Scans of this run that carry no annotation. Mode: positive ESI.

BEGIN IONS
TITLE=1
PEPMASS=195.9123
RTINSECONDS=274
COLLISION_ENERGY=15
72.939 91
109.981 76
113.964 62
114.090 44
120.942 44
123.080 47
138.964 79
148.000 88
169.931 100
END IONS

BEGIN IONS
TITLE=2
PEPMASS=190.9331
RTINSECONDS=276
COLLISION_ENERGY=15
91.021 75
107.051 100
118.043 25
118.955 49
132.903 29
143.060 27
146.063 44
150.049 27
152.911 32
157.894 24
END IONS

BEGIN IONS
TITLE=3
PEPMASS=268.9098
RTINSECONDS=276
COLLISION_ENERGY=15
77.038 72
113.977 34
142.073 65
148.921 52
149.057 39
167.003 44
171.062 100
180.919 58
189.865 42
191.037 53
198.926 56
210.883 66
212.949 37
219.933 45
END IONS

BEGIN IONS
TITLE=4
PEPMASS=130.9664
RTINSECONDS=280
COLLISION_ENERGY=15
115.965 100
END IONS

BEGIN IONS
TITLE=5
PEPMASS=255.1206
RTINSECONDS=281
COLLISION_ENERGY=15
75.054 66
122.931 52
132.902 74
132.929 77
136.990 71
139.867 50
152.920 52
174.862 84
180.881 65
188.910 71
198.932 100
207.912 84
209.063 66
247.970 76
END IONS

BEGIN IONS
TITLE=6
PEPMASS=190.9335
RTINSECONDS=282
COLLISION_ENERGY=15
72.936 27
87.973 36
107.047 18
132.905 100
135.046 31
150.950 24
176.853 23
END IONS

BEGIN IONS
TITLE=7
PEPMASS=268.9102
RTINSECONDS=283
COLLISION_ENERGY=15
96.950 51
135.871 33
136.014 49
141.881 43
153.865 53
182.924 31
185.861 31
189.918 100
191.889 80
191.921 43
195.866 39
200.928 65
210.885 80
211.008 47
END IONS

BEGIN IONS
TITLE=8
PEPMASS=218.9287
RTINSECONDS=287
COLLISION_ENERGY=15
71.917 19
118.917 82
122.958 46
126.897 34
127.037 86
138.966 100
139.007 21
143.075 31
151.919 22
159.032 22
163.858 28
169.843 25
178.045 58
205.092 24
END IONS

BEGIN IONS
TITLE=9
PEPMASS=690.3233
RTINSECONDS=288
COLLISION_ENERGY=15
165.058 54
353.287 100
406.182 50
435.276 56
462.228 39
499.668 39
517.207 41
517.764 41
533.932 41
541.914 39
585.605 69
586.112 67
592.192 50
609.160 56
END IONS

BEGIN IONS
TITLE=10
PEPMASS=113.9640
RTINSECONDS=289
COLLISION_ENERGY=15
61.905 94
66.033 60
68.057 72
69.077 76
74.058 80
87.911 64
110.841 100
END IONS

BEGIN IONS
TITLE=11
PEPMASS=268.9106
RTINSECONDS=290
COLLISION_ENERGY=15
134.902 45
148.900 61
155.857 47
166.938 94
182.057 38
182.936 65
191.987 76
195.068 39
205.885 100
209.878 39
210.876 53
212.880 32
216.016 83
229.891 53
END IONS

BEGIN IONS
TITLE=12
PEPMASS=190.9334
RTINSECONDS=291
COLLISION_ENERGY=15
107.051 38
132.905 40
135.044 100
165.069 98
168.006 77
168.925 50
END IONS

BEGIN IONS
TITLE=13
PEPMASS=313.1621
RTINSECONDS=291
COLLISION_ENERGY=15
114.969 25
139.042 42
140.876 42
168.977 25
188.897 28
210.941 33
211.872 100
213.869 28
213.878 28
241.071 29
242.954 50
246.161 38
260.024 37
313.162 85
END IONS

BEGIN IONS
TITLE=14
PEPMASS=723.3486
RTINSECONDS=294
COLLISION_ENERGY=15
234.121 39
245.090 64
282.172 41
338.221 57
409.274 52
427.840 54
430.200 54
555.779 52
559.644 50
573.679 47
601.777 100
621.849 64
623.604 57
649.611 57
END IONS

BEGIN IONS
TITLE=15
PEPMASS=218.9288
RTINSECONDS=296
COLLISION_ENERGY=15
91.054 26
113.961 29
118.921 57
120.956 33
129.066 25
132.907 30
136.920 68
136.931 100
138.964 57
139.960 27
151.926 25
194.911 44
216.078 24
END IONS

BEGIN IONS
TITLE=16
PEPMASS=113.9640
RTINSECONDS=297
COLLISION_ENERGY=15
58.919 100
66.030 60
77.978 56
79.007 60
79.898 72
82.917 99
111.918 100
END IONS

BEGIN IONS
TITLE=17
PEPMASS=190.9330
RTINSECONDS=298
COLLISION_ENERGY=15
64.930 35
107.050 100
132.042 72
132.902 44
134.897 70
135.043 37
143.088 51
149.951 60
170.925 65
END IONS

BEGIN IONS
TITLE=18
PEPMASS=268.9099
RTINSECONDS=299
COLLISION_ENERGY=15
99.025 50
112.900 55
132.906 80
133.901 64
133.909 77
167.876 55
168.889 55
180.789 55
180.922 52
192.870 59
198.931 73
210.885 86
211.880 100
232.924 84
END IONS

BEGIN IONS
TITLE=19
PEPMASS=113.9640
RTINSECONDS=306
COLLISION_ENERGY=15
61.944 82
75.056 71
93.034 100
104.020 68
105.848 95
END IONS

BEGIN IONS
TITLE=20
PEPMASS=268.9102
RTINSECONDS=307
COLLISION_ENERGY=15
86.009 57
132.995 53
137.908 67
148.909 43
155.860 69
156.860 47
158.895 100
187.888 41
196.887 51
200.835 43
210.884 96
214.007 47
229.842 53
247.815 65
END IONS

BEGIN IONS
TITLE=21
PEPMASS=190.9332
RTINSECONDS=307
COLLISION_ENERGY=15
104.958 69
105.961 45
107.050 90
108.053 29
135.044 100
146.078 53
146.098 57
163.086 29
168.925 31
END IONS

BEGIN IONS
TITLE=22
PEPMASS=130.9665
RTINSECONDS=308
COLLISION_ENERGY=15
99.949 91
118.039 79
121.514 71
124.965 100
END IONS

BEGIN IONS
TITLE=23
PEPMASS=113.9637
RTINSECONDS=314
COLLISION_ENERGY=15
53.900 100
55.072 33
57.026 83
61.074 38
78.953 29
108.907 71
112.152 92
END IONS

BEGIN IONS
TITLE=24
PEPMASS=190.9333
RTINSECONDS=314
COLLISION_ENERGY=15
90.948 50
107.050 83
112.954 46
124.022 24
135.042 45
149.916 31
150.914 62
152.012 30
152.017 100
167.921 38
176.159 26
179.014 27
END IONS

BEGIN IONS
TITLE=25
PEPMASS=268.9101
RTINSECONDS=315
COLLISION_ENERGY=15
56.054 21
69.045 22
108.090 22
114.945 27
154.121 39
158.891 21
187.882 53
192.871 25
192.911 100
210.882 78
220.878 24
226.867 23
228.895 35
233.863 23
END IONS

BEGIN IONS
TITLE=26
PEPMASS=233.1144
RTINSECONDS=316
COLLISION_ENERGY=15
132.904 100
133.103 10
133.909 25
134.891 9
147.911 17
149.908 33
150.914 89
152.865 8
157.874 9
167.916 28
168.927 15
190.917 10
191.938 10
193.917 8
END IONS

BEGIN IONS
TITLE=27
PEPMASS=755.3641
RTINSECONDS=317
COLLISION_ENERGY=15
157.123 55
159.090 60
326.980 56
331.207 50
526.250 53
543.461 50
555.961 50
583.812 64
596.330 50
658.330 96
675.828 78
746.614 84
751.134 53
751.374 100
END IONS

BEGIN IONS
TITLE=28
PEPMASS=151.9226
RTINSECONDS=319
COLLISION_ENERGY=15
72.936 30
72.939 20
113.965 100
END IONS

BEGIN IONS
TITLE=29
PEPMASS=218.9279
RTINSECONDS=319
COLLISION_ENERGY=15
56.967 95
95.898 46
120.927 44
120.955 35
122.950 67
136.920 37
136.930 91
138.965 100
150.915 47
150.927 56
178.052 37
204.148 74
209.872 40
216.086 67
END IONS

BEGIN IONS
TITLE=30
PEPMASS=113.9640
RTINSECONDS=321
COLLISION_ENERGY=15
51.004 46
62.056 100
64.925 60
66.044 74
66.070 49
74.910 51
93.975 89
97.038 75
97.042 82
107.061 54
END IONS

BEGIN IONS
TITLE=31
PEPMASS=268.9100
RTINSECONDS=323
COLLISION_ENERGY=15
72.937 36
105.069 60
122.898 37
132.904 73
139.865 34
149.906 47
153.068 40
156.116 43
196.167 100
208.908 39
221.827 39
229.859 60
231.863 43
265.825 44
END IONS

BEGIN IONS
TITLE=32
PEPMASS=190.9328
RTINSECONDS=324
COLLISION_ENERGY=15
71.939 43
104.135 34
107.051 100
150.917 41
151.944 52
152.905 41
END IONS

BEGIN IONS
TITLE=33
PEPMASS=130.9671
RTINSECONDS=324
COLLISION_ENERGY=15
89.003 100
126.962 87
END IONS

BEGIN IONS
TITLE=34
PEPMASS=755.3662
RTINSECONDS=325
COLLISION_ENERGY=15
81.046 54
89.003 53
134.044 97
543.249 56
686.686 77
687.414 77
705.039 60
707.779 67
722.354 65
746.347 58
746.615 80
750.850 100
751.121 97
751.629 69
END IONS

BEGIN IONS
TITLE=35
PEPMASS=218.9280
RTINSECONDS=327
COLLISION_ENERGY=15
118.924 100
122.945 72
132.907 72
136.922 72
138.960 91
138.998 47
139.952 72
152.034 75
154.943 50
160.085 62
178.906 94
204.081 50
END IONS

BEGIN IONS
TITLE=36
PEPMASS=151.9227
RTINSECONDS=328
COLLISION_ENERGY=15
62.355 37
72.939 21
113.966 100
END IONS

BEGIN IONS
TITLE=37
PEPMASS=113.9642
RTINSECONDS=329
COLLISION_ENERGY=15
55.024 90
62.970 100
63.993 76
67.896 62
71.055 48
73.022 57
82.920 66
89.862 64
90.943 59
96.121 48
96.925 55
98.104 59
END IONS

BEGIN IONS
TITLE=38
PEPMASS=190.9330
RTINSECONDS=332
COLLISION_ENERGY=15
107.046 31
122.967 100
129.081 29
134.074 58
134.903 54
135.047 39
136.055 81
END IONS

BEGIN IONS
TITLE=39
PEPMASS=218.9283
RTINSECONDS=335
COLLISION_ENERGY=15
72.962 19
118.921 20
128.066 34
133.914 27
136.921 32
136.933 100
143.857 19
144.077 22
149.917 40
160.940 33
164.971 20
171.941 40
178.077 42
190.066 20
END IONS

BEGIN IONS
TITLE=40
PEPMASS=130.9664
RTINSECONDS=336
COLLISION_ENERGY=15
100.957 100
128.959 86
END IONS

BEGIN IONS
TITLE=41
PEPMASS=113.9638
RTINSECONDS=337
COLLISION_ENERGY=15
55.940 100
63.932 54
74.046 54
84.945 93
86.008 54
100.908 67
END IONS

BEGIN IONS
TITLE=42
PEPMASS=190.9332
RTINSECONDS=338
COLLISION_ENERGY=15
73.066 44
73.074 35
107.051 61
107.085 24
132.904 76
135.046 100
152.853 23
156.041 29
173.970 52
185.128 23
END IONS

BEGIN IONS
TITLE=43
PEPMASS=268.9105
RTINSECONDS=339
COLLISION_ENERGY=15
131.030 57
132.907 56
137.873 83
139.864 59
149.908 54
155.862 62
157.875 62
157.897 54
163.904 100
168.927 73
210.881 80
210.887 78
212.873 76
230.882 70
END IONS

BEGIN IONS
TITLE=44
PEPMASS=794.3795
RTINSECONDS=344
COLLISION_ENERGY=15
120.083 100
448.257 69
578.611 60
592.994 61
657.795 97
716.986 59
754.665 78
755.242 62
775.688 70
784.084 89
788.396 94
789.759 81
790.685 74
792.591 70
END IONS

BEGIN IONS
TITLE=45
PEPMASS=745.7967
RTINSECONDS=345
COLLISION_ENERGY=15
86.096 9
136.074 17
233.129 11
239.113 9
243.138 16
593.095 9
625.602 11
661.337 12
671.966 11
685.577 9
689.369 10
724.706 10
743.381 11
745.793 100
END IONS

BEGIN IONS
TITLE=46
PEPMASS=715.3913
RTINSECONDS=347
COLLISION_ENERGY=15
313.697 98
375.872 45
509.602 62
564.320 48
616.053 44
625.593 48
682.875 48
691.580 100
702.061 70
707.481 75
711.685 75
711.711 48
712.986 45
715.388 94
END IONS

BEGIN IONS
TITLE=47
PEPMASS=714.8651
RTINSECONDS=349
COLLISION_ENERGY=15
239.117 17
601.824 34
603.336 32
623.067 18
635.332 31
651.107 17
664.342 26
682.619 23
696.346 23
710.123 23
711.609 19
712.692 19
714.862 85
714.874 100
END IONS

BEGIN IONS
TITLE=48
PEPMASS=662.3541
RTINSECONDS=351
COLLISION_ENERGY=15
84.082 86
122.075 78
136.075 73
151.086 59
441.473 53
540.200 100
551.328 55
562.806 100
605.832 64
634.924 88
638.059 55
642.376 68
649.312 72
660.358 91
END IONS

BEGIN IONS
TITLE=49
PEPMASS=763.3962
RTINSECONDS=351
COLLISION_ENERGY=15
136.076 100
458.244 32
489.161 40
501.920 45
515.924 80
582.953 39
588.632 31
593.647 43
605.078 61
655.324 38
717.998 36
723.326 35
731.641 43
756.504 36
END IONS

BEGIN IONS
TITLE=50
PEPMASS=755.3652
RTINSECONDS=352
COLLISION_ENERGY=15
110.071 100
127.118 70
235.112 55
321.680 66
445.739 60
514.375 69
625.292 79
683.861 61
705.948 59
712.117 88
723.339 90
747.086 60
747.596 61
751.866 85
END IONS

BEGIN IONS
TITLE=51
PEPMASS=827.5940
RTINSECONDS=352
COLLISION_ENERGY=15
84.080 66
110.071 70
120.080 94
659.789 67
665.331 66
666.203 62
689.845 61
721.391 63
723.076 67
758.087 100
760.750 76
763.378 79
785.739 64
816.626 89
END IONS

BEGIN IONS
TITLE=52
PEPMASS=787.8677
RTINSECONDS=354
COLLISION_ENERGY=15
96.094 59
129.104 57
136.076 49
324.147 100
688.825 44
704.830 41
719.372 43
724.493 84
735.144 52
751.714 65
761.142 41
768.203 48
776.393 56
778.095 54
END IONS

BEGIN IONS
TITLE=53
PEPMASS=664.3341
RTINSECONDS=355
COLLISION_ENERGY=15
84.083 26
120.082 45
130.069 32
350.010 100
424.214 28
491.250 26
503.591 28
572.089 46
597.900 28
598.633 34
609.336 42
641.761 28
654.328 33
662.529 61
END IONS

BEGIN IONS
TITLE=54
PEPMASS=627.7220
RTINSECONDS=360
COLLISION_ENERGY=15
86.075 44
86.098 67
110.071 100
129.101 69
130.105 47
171.114 74
305.068 49
411.229 47
542.766 63
552.003 54
579.534 84
585.409 66
593.620 54
608.299 52
END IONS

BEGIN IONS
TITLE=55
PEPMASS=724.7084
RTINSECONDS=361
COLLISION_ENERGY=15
110.072 97
136.077 56
475.757 66
483.752 58
557.326 66
576.963 63
583.257 63
618.586 59
619.868 61
650.607 100
666.291 61
699.268 60
699.702 56
722.708 90
END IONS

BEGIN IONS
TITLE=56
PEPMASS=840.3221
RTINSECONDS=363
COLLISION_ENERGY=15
129.103 57
687.548 43
744.358 42
772.059 81
776.794 43
801.043 100
810.094 47
811.150 41
825.117 50
826.182 52
827.592 40
838.231 60
838.663 58
838.717 41
END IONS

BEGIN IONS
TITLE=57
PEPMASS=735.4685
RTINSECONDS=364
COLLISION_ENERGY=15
84.080 43
110.072 71
120.081 73
155.081 43
159.092 49
401.259 44
636.058 66
653.585 48
711.656 52
713.808 89
713.948 81
714.083 100
724.352 52
732.519 46
END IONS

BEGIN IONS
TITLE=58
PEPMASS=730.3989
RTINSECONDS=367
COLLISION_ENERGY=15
355.752 22
611.108 20
641.013 25
652.122 23
657.609 22
658.141 20
691.527 19
706.796 19
710.794 47
727.234 40
728.139 30
728.759 27
730.389 59
730.406 100
END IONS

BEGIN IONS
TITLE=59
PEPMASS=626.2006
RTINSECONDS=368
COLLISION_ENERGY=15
70.065 48
84.080 64
103.054 46
110.073 100
120.084 48
240.141 57
280.123 47
340.700 46
358.205 58
433.303 86
455.306 50
489.318 55
617.316 48
624.002 48
END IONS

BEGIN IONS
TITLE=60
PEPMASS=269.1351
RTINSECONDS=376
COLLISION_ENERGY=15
99.074 90
111.012 8
130.909 8
132.902 13
139.864 8
149.925 6
183.178 7
185.071 8
189.945 7
197.098 7
210.055 8
210.779 8
224.020 9
269.134 100
END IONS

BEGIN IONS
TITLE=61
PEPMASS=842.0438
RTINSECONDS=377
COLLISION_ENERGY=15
70.065 42
84.081 58
86.097 71
110.072 100
120.081 61
129.102 92
798.630 45
801.234 42
801.425 38
831.586 37
838.707 38
839.420 44
839.643 47
840.304 45
END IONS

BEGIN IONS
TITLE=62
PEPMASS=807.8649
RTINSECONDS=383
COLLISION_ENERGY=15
55.020 63
60.085 66
67.965 52
72.975 55
75.004 57
83.044 76
84.081 53
87.029 69
99.913 69
106.882 100
120.081 66
148.838 52
154.017 53
759.165 55
END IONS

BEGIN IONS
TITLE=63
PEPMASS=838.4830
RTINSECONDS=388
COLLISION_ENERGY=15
72.081 56
110.071 93
120.080 60
129.102 76
617.673 57
803.902 67
810.112 83
810.398 58
817.950 57
823.573 100
831.955 76
833.065 60
834.629 72
835.828 64
END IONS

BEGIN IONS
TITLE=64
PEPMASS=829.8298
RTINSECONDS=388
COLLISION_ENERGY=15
84.081 68
86.096 77
110.073 79
120.081 93
129.102 50
580.824 50
739.273 54
757.081 87
768.837 54
786.113 50
796.250 44
816.909 100
824.498 55
826.584 52
END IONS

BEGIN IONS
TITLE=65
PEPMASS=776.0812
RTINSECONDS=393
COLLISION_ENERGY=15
84.045 100
84.082 57
110.070 62
120.081 64
122.945 56
129.101 52
130.050 57
187.145 69
576.323 53
674.034 49
736.899 70
739.727 52
740.404 50
770.238 58
END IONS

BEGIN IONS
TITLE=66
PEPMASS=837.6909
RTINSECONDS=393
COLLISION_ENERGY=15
86.097 92
110.070 82
120.082 96
392.103 62
403.216 66
574.602 64
705.999 53
749.022 54
754.638 53
765.399 71
768.025 88
769.146 59
772.385 100
798.632 81
END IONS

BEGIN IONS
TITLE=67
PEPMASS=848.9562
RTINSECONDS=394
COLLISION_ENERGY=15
84.081 69
120.081 70
129.102 75
361.731 100
735.658 54
813.541 54
817.825 57
819.160 74
831.092 52
834.895 65
842.554 87
842.941 57
845.596 50
847.175 71
END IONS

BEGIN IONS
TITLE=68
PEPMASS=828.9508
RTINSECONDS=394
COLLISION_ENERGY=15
84.081 51
86.097 75
159.090 52
278.275 100
459.235 57
600.329 55
707.348 72
725.576 79
752.951 58
765.697 60
777.412 51
792.991 52
796.145 63
823.282 63
END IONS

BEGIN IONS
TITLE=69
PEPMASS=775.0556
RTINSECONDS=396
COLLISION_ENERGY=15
60.908 73
62.062 66
65.060 72
79.058 86
83.873 85
94.131 65
97.878 85
104.967 92
116.985 96
139.833 69
139.840 67
139.863 100
143.903 85
216.115 71
END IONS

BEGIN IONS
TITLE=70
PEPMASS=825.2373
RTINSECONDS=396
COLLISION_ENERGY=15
120.081 55
129.101 46
169.098 52
213.086 57
437.879 52
635.085 58
671.930 52
772.685 75
776.330 54
788.670 54
790.284 48
792.761 100
795.431 48
803.304 63
END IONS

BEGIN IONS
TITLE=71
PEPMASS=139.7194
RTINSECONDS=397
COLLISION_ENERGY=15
102.034 100
END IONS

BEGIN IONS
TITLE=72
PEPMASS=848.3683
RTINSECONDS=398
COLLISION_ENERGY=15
70.065 59
84.045 89
84.080 88
86.097 76
110.072 64
120.081 65
129.103 100
136.077 68
159.092 77
798.176 72
821.463 68
827.915 69
830.090 54
842.619 51
END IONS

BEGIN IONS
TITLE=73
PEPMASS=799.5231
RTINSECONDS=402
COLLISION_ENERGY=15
70.065 53
84.045 100
84.081 99
86.096 68
110.072 72
129.102 94
130.050 46
159.093 50
599.711 57
757.359 55
770.326 50
779.484 50
797.354 56
797.965 48
END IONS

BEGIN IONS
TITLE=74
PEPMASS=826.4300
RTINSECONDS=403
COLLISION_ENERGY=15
84.045 59
84.081 67
86.097 78
120.082 60
741.938 77
777.643 100
794.604 60
802.535 49
813.393 89
814.822 79
814.960 68
816.894 50
823.822 61
824.175 75
END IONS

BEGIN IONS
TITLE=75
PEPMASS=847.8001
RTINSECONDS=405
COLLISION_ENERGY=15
60.069 93
84.045 79
84.081 58
86.097 100
120.080 59
120.990 61
130.102 74
159.092 85
175.997 81
177.146 69
700.803 68
833.330 58
836.689 71
836.917 74
END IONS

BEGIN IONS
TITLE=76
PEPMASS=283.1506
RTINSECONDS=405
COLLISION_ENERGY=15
149.059 20
153.865 100
155.076 15
156.867 22
160.879 17
171.854 18
176.858 19
188.121 18
204.889 21
205.056 16
209.871 39
215.122 18
243.000 51
264.234 14
END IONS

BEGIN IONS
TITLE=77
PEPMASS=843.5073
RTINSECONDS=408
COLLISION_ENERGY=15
84.045 50
84.081 100
86.097 71
95.916 61
101.074 70
110.071 58
120.082 73
129.103 97
131.094 71
187.898 53
801.748 51
837.709 49
840.810 60
841.529 60
END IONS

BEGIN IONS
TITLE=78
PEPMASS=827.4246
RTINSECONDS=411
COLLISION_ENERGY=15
84.082 75
703.644 79
718.087 45
725.906 52
731.481 50
735.710 41
738.710 71
772.486 46
776.024 48
781.292 83
783.150 54
806.477 62
807.560 54
816.819 100
END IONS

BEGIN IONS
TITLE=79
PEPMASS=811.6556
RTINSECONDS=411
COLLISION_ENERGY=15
84.044 88
84.080 81
110.071 58
120.081 100
129.103 69
623.232 60
658.225 88
675.694 57
706.022 88
716.450 62
727.755 56
781.075 61
797.108 65
805.711 94
END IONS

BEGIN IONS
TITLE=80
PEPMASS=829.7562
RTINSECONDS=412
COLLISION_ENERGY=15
86.096 52
129.104 48
625.405 61
678.968 43
710.356 44
710.556 42
747.880 61
756.691 66
776.729 65
783.970 100
788.950 47
803.901 60
817.241 49
820.962 45
END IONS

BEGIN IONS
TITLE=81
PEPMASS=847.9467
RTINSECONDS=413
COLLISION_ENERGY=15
66.974 55
117.927 79
732.794 54
807.393 53
810.144 51
818.972 60
820.770 58
822.165 54
832.119 57
834.213 86
834.731 100
839.341 82
840.625 58
840.921 62
END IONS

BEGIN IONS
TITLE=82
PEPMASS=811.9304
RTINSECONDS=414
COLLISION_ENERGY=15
84.045 93
86.097 100
120.081 99
663.804 100
678.606 79
692.382 87
760.270 76
762.235 100
772.772 74
775.474 67
776.522 69
786.707 71
792.588 91
808.850 92
END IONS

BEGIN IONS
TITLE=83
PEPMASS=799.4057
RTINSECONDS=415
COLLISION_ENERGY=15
84.081 85
86.097 59
129.102 55
728.959 75
732.553 100
734.638 78
734.762 54
754.567 54
772.392 69
772.581 62
784.770 72
787.616 68
789.102 53
797.385 94
END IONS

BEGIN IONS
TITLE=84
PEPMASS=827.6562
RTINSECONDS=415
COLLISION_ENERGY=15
84.081 92
86.097 79
626.990 68
656.511 73
704.445 76
708.454 80
714.454 76
717.110 64
748.646 87
774.421 62
784.677 63
801.885 75
811.711 100
815.500 76
END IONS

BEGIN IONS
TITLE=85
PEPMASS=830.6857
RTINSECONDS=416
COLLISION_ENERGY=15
110.070 42
120.080 43
177.085 65
673.357 41
736.342 58
740.283 100
754.385 38
763.569 53
798.021 51
801.209 52
805.833 100
813.346 36
819.942 45
828.429 36
END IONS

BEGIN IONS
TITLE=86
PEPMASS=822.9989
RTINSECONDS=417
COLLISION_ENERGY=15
77.922 63
136.961 73
289.131 58
433.021 80
702.332 97
708.035 68
764.757 63
784.192 85
792.536 79
793.540 83
799.377 72
805.657 70
806.447 91
818.142 100
END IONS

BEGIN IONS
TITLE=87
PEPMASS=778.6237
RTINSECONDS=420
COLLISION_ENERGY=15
84.046 61
110.071 91
183.115 58
587.837 54
589.307 52
638.349 100
639.536 56
644.316 55
651.054 97
651.325 62
699.933 56
707.982 66
742.104 65
749.956 60
END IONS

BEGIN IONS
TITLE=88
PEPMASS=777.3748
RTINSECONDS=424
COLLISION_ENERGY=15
84.082 77
129.102 93
130.049 51
357.130 52
542.293 55
643.750 68
647.833 71
660.475 71
685.083 68
704.478 93
707.819 54
736.882 64
757.217 100
759.215 65
END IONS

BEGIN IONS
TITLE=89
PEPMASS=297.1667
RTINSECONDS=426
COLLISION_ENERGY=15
57.989 29
65.984 29
70.975 40
71.006 30
79.084 55
90.123 35
94.878 27
97.024 26
115.963 33
127.946 60
145.835 43
169.807 27
222.830 100
297.168 99
END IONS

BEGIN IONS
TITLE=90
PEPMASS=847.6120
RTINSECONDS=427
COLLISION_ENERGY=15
129.102 72
159.091 81
751.645 91
805.962 95
809.721 78
814.051 68
816.395 100
818.386 89
821.767 96
825.623 90
832.289 89
835.255 78
842.681 79
845.767 87
END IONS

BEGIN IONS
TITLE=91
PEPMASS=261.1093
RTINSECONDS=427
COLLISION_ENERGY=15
84.961 20
123.942 21
130.067 14
132.902 17
133.913 54
157.101 13
169.938 20
179.036 20
187.109 13
200.067 21
202.906 21
220.915 43
247.860 100
255.764 32
END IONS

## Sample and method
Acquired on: Waters SYNAPT G2-S
